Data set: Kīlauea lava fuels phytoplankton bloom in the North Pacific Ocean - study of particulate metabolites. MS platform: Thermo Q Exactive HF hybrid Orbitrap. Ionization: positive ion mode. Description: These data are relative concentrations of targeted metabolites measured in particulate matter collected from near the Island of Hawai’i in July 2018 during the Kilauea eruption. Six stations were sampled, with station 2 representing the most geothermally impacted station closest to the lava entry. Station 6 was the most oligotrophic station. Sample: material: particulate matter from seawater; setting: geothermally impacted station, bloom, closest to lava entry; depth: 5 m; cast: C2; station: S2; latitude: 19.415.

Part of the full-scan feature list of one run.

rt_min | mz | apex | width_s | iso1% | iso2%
0.70 | 624.6305 | 1.5e6 | 2 | - | -
0.70 | 486.7187 | 1.5e6 | 2 | - | -
0.70 | 282.8235 | 1.4e6 | 2 | - | -
0.70 | 340.7822 | 1.4e6 | 2 | - | -
0.70 | 488.7158 | 1.3e6 | 2 | - | -
0.70 | 280.8265 | 1.3e6 | 2 | - | -
0.70 | 570.6660 | 1.2e6 | 2 | - | -
0.70 | 426.7629 | 1.2e6 | 2 | - | -
0.70 | 684.5861 | 1.2e6 | 2 | - | -
0.70 | 546.6745 | 1.2e6 | 2 | - | -
0.70 | 224.8648 | 1.1e6 | 2 | - | -
0.70 | 456.6997 | 1.1e6 | 2 | - | -
0.70 | 544.6775 | 1.1e6 | 2 | - | -
0.70 | 512.7075 | 1.1e6 | 2 | - | -
0.70 | 564.6749 | 1.1e6 | 2 | - | -
0.70 | 338.7851 | 1.0e6 | 2 | - | -
0.70 | 628.6246 | 1.0e6 | 2 | - | -
0.70 | 454.7486 | 1.0e6 | 2 | - | -
0.70 | 328.8023 | 9.9e5 | 2 | - | -
0.70 | 662.5919 | 9.4e5 | 2 | - | -
0.70 | 326.8233 | 9.3e5 | 2 | - | -
0.70 | 396.7438 | 9.3e5 | 2 | - | -
0.71 | 156.0421 | 3.6e7 | 2 | 5 | 8
0.71 | 216.9227 | 2.9e7 | 2 | - | -
0.71 | 218.9197 | 9.1e6 | 2 | - | -
0.71 | 90.9772 | 7.0e6 | 2 | - | -
0.71 | 392.7956 | 6.9e6 | 2 | - | -
0.71 | 332.8399 | 5.7e6 | 2 | - | -
0.71 | 226.9514 | 5.6e6 | 2 | - | -
0.71 | 390.7986 | 5.6e6 | 2 | - | -
0.71 | 274.8813 | 5.5e6 | 2 | - | -
0.71 | 236.0716 | 5.5e6 | 4 | 10 | -
0.71 | 334.8370 | 5.3e6 | 2 | - | -
0.71 | 450.7544 | 4.9e6 | 2 | - | -
0.71 | 158.9641 | 4.4e6 | 2 | - | -
0.71 | 276.8784 | 3.6e6 | 2 | - | -
0.71 | 400.8275 | 3.5e6 | 2 | - | -
0.71 | 508.7133 | 3.4e6 | 2 | - | -
0.71 | 342.8688 | 3.4e6 | 2 | - | -
0.71 | 402.8245 | 3.3e6 | 2 | - | -
0.71 | 394.7928 | 3.3e6 | 2 | - | -
0.71 | 452.7515 | 3.2e6 | 2 | - | -
0.71 | 460.7832 | 3.1e6 | 2 | - | -
0.71 | 252.8868 | 3.0e6 | 2 | - | -
0.71 | 448.7574 | 2.9e6 | 2 | - | -
0.71 | 262.9156 | 2.8e6 | 2 | - | -
0.71 | 312.8425 | 2.8e6 | 2 | - | -
0.71 | 310.8454 | 2.7e6 | 2 | - | -
0.71 | 518.7421 | 2.6e6 | 2 | - | -
0.71 | 370.8013 | 2.5e6 | 2 | - | -
0.71 | 148.9353 | 2.2e6 | 2 | - | -
0.71 | 458.7862 | 2.0e6 | 2 | - | -
0.71 | 320.8743 | 2.0e6 | 2 | - | -
0.71 | 576.7008 | 1.9e6 | 2 | - | -
0.71 | 506.7163 | 1.8e6 | 2 | - | -
0.71 | 344.8659 | 1.7e6 | 2 | - | -
0.71 | 232.8967 | 1.7e6 | 2 | - | -
0.71 | 516.7451 | 1.7e6 | 2 | - | -
0.71 | 378.8329 | 1.6e6 | 2 | - | -
0.71 | 157.1700 | 1.6e6 | 1 | - | -
0.71 | 520.7392 | 1.6e6 | 2 | - | -
0.71 | 380.8300 | 1.5e6 | 2 | - | -
0.71 | 578.6977 | 1.5e6 | 2 | - | -
0.71 | 336.8340 | 1.5e6 | 2 | - | -
0.71 | 438.7888 | 1.5e6 | 2 | - | -
0.71 | 634.6593 | 1.5e6 | 2 | - | -
0.71 | 322.8714 | 1.4e6 | 2 | - | -
0.71 | 377.1458 | 1.4e6 | 3 | - | -
0.71 | 284.9101 | 1.3e6 | 1 | - | -
0.71 | 636.6564 | 1.2e6 | 2 | - | -
0.71 | 462.7803 | 1.2e6 | 1 | - | -
0.71 | 468.8151 | 1.2e6 | 1 | - | -
0.71 | 496.7474 | 1.2e6 | 2 | - | -
0.71 | 278.8933 | 1.1e6 | 2 | - | -
0.71 | 247.1653 | 1.1e6 | 1 | - | -
0.71 | 436.7917 | 1.1e6 | 2 | - | -
0.71 | 574.7037 | 1.1e6 | 1 | - | -
0.71 | 330.9031 | 1.1e6 | 1 | - | -
0.71 | 498.7445 | 1.0e6 | 2 | - | -
0.71 | 408.7697 | 9.9e5 | 2 | - | -
0.71 | 554.7062 | 9.8e5 | 2 | - | -
0.71 | 194.9283 | 9.3e5 | 2 | - | -
0.71 | 140.0682 | 9.4e7 | 2 | 5 | -
0.71 | 157.0294 | 2.0e6 | 1 | - | -
0.71 | 154.0839 | 2.0e6 | 2 | - | -
0.71 | 204.9571 | 1.4e6 | 2 | - | -
0.71 | 410.8563 | 1.3e6 | 1 | - | -
0.71 | 214.0063 | 1.2e6 | 3 | - | -
0.71 | 277.0895 | 1.1e6 | 2 | - | -
0.71 | 160.0345 | 9.8e5 | 2 | - | -
0.72 | 104.1074 | 4.2e7 | 2 | 5 | -
0.72 | 269.1252 | 3.6e6 | 2 | - | -
0.72 | 192.0243 | 1.4e6 | 3 | - | -
0.72 | 122.0715 | 1.1e6 | 2 | - | -
0.72 | 135.0475 | 1.0e8 | 2 | 6 | 5
0.72 | 98.0581 | 7.7e6 | 2 | - | -
0.72 | 165.0635 | 7.0e6 | 1 | - | -
0.72 | 121.0684 | 1.7e6 | 2 | - | -
0.73 | 116.0709 | 1.3e7 | 2 | 5 | -
0.73 | 162.1125 | 6.4e6 | 3 | 8 | -
